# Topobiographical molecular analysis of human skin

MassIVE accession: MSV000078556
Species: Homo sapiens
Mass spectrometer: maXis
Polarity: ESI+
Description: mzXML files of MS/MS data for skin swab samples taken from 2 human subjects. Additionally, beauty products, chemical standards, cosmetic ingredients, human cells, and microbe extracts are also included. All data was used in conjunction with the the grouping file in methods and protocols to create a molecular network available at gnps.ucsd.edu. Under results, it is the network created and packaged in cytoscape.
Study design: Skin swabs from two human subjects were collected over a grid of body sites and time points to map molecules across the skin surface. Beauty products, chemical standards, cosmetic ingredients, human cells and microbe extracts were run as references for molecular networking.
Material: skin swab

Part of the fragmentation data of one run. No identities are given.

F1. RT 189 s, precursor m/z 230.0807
**small [≤ 25 %]** 228.0777 / 225.0677 / 215.0216 / 213.0999 / 212.0995 / 207.0498 / 200.1356 / 197.0133 / 179.0004 / 163.0301 / 160.9914 / 155.1047 / 151.0685 / 150.1375 / 150.0640 / 115.0773 / 106.0394 / 100.9891 / 99.0464
**large [> 25 %]** 211.0963 / 149.0593 / 105.0330

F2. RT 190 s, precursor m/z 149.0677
**small [≤ 25 %]** 147.0499 / 143.0035 / 132.8618 / 132.0015 / 129.0916 / 121.1006 / 106.0362
**large [> 25 %]** 105.0332

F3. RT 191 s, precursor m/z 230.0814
**small [≤ 25 %]** 228.1113 / 219.0799 / 215.1089 / 212.1005 / 208.0557 / 207.0529 / 197.0122 / 192.0729 / 189.0921 / 180.9978 / 179.0007 / 168.0355 / 151.0644 / 150.0639 / 145.1202 / 133.1026 / 126.9836 / 106.0367 / 95.0549
**large [> 25 %]** 211.0967 / 149.0600 / 105.0332

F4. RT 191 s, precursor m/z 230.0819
**small [≤ 25 %]** 222.1007 / 220.0816 / 215.0232 / 213.1022 / 212.0993 / 210.8626 / 205.1023 / 197.0105 / 196.1002 / 192.9280 / 179.0043 / 163.0315 / 160.9899 / 151.0695 / 150.0638 / 148.9728 / 127.0956 / 117.0022 / 111.0795
**large [> 25 %]** 211.0964 / 149.0599 / 105.0342

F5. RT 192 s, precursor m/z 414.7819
**small [≤ 25 %]** 407.2483 / 393.2508 / 392.7450 / 309.1168 / 284.1624 / 276.1492 / 274.1801 / 265.1634 / 254.1398 / 243.1506 / 235.0918 / 234.0811 / 232.1287 / 221.1383 / 199.1266 / 177.1103 / 167.0698 / 134.0873
**large [> 25 %]** 406.7539 / 406.2462 / 233.0772 / 133.0857

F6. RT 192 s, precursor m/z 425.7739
**small [≤ 25 %]** 423.2705 / 423.2167 / 418.7412 / 418.2384 / 415.7599 / 415.2566 / 409.2348 / 406.7512 / 406.2477 / 277.0945 / 240.1124 / 232.1349 / 230.0662 / 221.1406 / 218.0892 / 217.1026 / 199.1257 / 177.1140 / 133.0876
**large [> 25 %]** 417.7389 / 417.2390 / 414.7587

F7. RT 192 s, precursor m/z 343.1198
**small [≤ 25 %]** 341.1932 / 325.2213 / 325.0908 / 307.1937 / 283.0753 / 283.0265 / 267.0857 / 265.0138 / 238.0958 / 238.0526 / 211.0983 / 181.0504 / 166.1285 / 164.0795 / 155.1026 / 149.0563 / 139.0792 / 107.0494 / 106.0362 / 89.0469
**large [> 25 %]** 163.0754 / 105.0327

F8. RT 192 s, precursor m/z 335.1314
**small [≤ 25 %]** 285.0621 / 267.0544 / 259.1248 / 256.0774 / 249.0424 / 241.1198 / 232.0710 / 231.0742 / 211.0531 / 207.0503 / 197.0112 / 179.0017 / 163.0290 / 160.9910 / 150.0630 / 149.0603 / 121.1070 / 117.0026 / 106.0374 / 105.0343 / 100.9910
**large [> 25 %]** 230.0703

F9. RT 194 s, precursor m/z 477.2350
**small [≤ 25 %]** 373.1198 / 315.1532 / 267.1556 / 267.1202 / 265.1365 / 251.1057 / 250.0933 / 237.1354 / 237.0886 / 236.0742 / 233.0890 / 228.0993 / 220.0934 / 219.0821 / 211.0760 / 205.0665 / 155.0840 / 133.0888
**large [> 25 %]** 298.1522 / 297.1481 / 279.1370 / 223.0749

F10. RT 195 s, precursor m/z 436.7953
**small [≤ 25 %]** 435.2394 / 419.2258 / 417.2361 / 414.7652 / 399.2432 / 309.1977 / 287.1749 / 265.1606 / 254.1412 / 249.1166 / 233.0768 / 232.1297 / 229.1306 / 221.1394 / 210.1113 / 199.1235 / 155.1014
**large [> 25 %]** 429.2660 / 428.7686 / 428.2627 / 177.1113 / 133.0866

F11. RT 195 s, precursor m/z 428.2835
**small [≤ 25 %]** 415.7484 / 414.8489 / 411.2314 / 395.1999 / 384.2394 / 377.2391 / 353.2173 / 309.1931 / 263.1531 / 219.1198 / 217.0816 / 178.1085 / 175.1018 / 134.0880
**large [> 25 %]** 265.1606 / 243.1499 / 221.1382 / 199.1254 / 177.1118 / 155.1002 / 133.0860 / 124.0812

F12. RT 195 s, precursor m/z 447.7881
**small [≤ 25 %]** 446.2780 / 445.7888 / 437.9778 / 433.2554 / 428.7608 / 428.2611 / 320.6903 / 265.1619 / 254.1423 / 232.1243 / 204.0957
**large [> 25 %]** 445.2870 / 439.7520 / 439.2561 / 437.7831 / 437.2768 / 436.7753 / 233.0752 / 221.1399 / 199.1261 / 177.1116 / 133.0840
